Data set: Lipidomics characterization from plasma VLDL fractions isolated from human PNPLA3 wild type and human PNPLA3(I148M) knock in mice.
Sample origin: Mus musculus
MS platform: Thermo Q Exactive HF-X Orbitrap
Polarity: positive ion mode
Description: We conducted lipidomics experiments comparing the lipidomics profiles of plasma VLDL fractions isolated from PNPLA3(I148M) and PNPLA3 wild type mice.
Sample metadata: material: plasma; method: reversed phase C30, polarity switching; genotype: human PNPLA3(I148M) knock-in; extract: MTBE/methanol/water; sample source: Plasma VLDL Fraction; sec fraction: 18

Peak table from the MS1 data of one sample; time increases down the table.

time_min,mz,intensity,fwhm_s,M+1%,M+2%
24.92,320.2558,1.9e5,143,-,-
24.93,761.6703,3.3e5,144,-,-
24.93,440.3136,1.7e5,17,-,-
24.93,815.7166,1.6e5,8,-,-
24.93,706.5943,1.3e5,10,-,-
24.95,381.3404,1.6e5,24,-,-
24.95,332.1488,1.6e5,49,-,-
24.96,339.2138,1.9e5,24,-,-
24.96,725.6880,1.9e5,40,-,-
24.98,255.2179,1.9e5,80,-,-
24.98,279.1572,1.4e5,4,-,-
24.98,311.2078,1.4e5,8,-,-
24.98,209.1648,1.3e5,7,-,-
24.99,215.1755,2.2e5,52,-,-
24.99,966.0406,1.9e5,41,-,-
24.99,321.2644,1.7e5,11,-,-
24.99,293.1970,1.5e5,17,-,-
25.00,546.2854,4.1e5,153,-,-
25.00,469.3934,1.8e5,47,-,-
25.00,252.1811,1.7e5,5,-,-
25.00,1072.0631,1.7e5,38,-,-
25.00,305.1573,1.5e5,18,-,-
25.00,243.0194,1.5e5,12,-,-
25.00,801.4947,1.4e5,12,-,-
25.02,350.2663,4.3e5,147,-,-
25.02,272.1547,3.5e5,150,-,-
25.02,573.9005,3.2e5,12,-,-
25.02,658.5105,1.9e5,48,-,-
25.02,686.4395,1.8e5,32,-,-
25.02,272.1856,1.8e5,16,-,-
25.02,477.4783,1.8e5,9,-,-
25.02,668.6180,1.6e5,18,-,-
25.02,321.1666,1.6e5,5,-,-
25.02,257.1142,1.3e5,8,-,-
25.02,238.1915,1.3e5,15,-,-
25.03,549.5383,2.1e5,77,-,-
25.03,313.1982,1.7e5,12,-,-
25.05,986.8899,3.6e5,133,-,-
25.05,217.1197,2.0e5,63,-,-
25.05,735.6381,2.0e5,19,-,-
25.05,1050.1347,2.0e5,7,-,-
25.05,354.2849,1.9e5,5,-,-
25.05,730.6582,1.8e5,6,-,-
25.05,369.3493,1.7e5,10,-,-
25.05,407.3345,1.5e5,6,-,-
25.05,338.2175,1.4e5,10,-,-
25.05,320.1465,1.2e5,10,-,-
25.06,340.3323,2.1e5,17,-,-
25.06,224.1501,1.7e5,25,-,-
25.06,214.1802,1.7e5,18,-,-
25.06,1077.1619,1.6e5,9,-,-
25.06,357.1518,1.6e5,20,-,-
25.06,798.7212,1.5e5,8,-,-
25.08,213.1097,4.6e5,157,-,-
25.08,269.0646,4.3e5,151,-,-
25.08,1154.1534,2.4e5,109,-,-
25.08,384.3472,1.9e5,61,-,-
25.08,757.6932,1.9e5,49,-,-
25.09,466.3752,1.4e5,5,-,-
25.09,219.1239,1.4e5,8,-,-
25.11,770.6895,3.3e5,145,-,-
25.11,989.8627,2.9e5,145,-,-
25.11,669.6287,2.1e5,13,-,-
25.11,264.1811,1.6e5,11,-,-
25.12,353.2296,1.6e5,6,-,-
25.14,266.1475,1.7e5,23,-,-
25.14,667.6625,1.7e5,18,-,-
25.14,453.3253,1.6e5,9,-,-
25.15,283.0802,3.3e5,224,-,-
25.15,551.2408,3.3e5,147,-,-
25.15,267.1436,1.8e5,34,-,-
25.15,288.2532,1.5e5,10,-,-
25.15,522.5088,1.4e5,7,-,-
25.15,222.1712,1.4e5,7,-,-
25.17,301.1263,1.9e5,20,-,-
25.17,830.7103,1.8e5,59,-,-
25.17,329.1570,1.4e5,12,-,-
25.17,309.1535,1.3e5,5,-,-
25.18,421.3519,2.1e5,53,-,-
25.18,408.3324,1.7e5,17,-,-
25.18,220.1057,1.7e5,15,-,-
25.18,338.2174,1.7e5,9,-,-
25.18,547.2890,1.6e5,8,-,-
25.18,277.0693,1.5e5,12,-,-
25.18,875.7553,1.4e5,15,-,-
25.19,1071.0610,3.2e5,56,-,-
25.19,308.2432,2.0e5,16,-,-
25.19,212.1394,1.9e5,8,-,-
25.19,294.1482,1.7e5,9,-,-
25.19,329.2445,1.6e5,5,-,-
25.19,723.5237,1.4e5,8,-,-
25.21,229.1048,1.9e5,38,-,-
25.21,740.7016,1.8e5,12,-,-
25.21,725.6878,1.7e5,11,-,-
25.21,325.2597,1.4e5,14,-,-
25.21,453.3984,1.3e5,10,-,-
25.22,432.2805,2.1e5,97,-,-
25.22,518.2599,2.0e5,10,-,-
25.22,496.3847,1.5e5,17,-,-
25.24,262.0503,2.4e5,33,-,-
